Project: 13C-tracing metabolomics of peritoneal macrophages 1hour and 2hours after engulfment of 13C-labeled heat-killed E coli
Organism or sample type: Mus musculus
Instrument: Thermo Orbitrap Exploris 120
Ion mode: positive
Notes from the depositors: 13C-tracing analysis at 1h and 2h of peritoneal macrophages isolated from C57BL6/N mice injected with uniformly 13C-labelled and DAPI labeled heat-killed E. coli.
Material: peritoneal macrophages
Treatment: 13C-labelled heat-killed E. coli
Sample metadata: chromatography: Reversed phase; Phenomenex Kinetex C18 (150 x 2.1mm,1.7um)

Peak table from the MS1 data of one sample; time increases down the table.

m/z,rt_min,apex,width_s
202.078,4.70,7.6e5,3
154.990,4.70,5.4e5,1
182.985,4.70,1.1e6,2
113.964,4.72,9.7e5,2
186.956,4.75,8.0e5,2
97.515,4.75,3.8e5,2
83.038,4.75,6.3e4,5
131.974,4.75,2.6e5,9
113.964,4.76,9.7e5,2
100.510,4.76,6.9e5,10
81.521,4.76,9.3e5,3
158.963,4.77,5.3e4,2
202.078,4.78,7.6e5,6
113.964,4.78,8.9e5,11
81.521,4.80,8.9e5,1
111.020,4.81,9.1e5,2
81.521,4.84,8.9e5,5
112.018,4.84,3.5e5,7
118.528,4.85,2.2e5,8
202.078,4.85,7.4e5,1
119.086,4.88,2.0e5,9
202.078,4.89,7.5e5,6
131.974,4.90,2.3e5,2
81.521,4.92,9.0e5,2
81.521,4.96,8.6e5,2
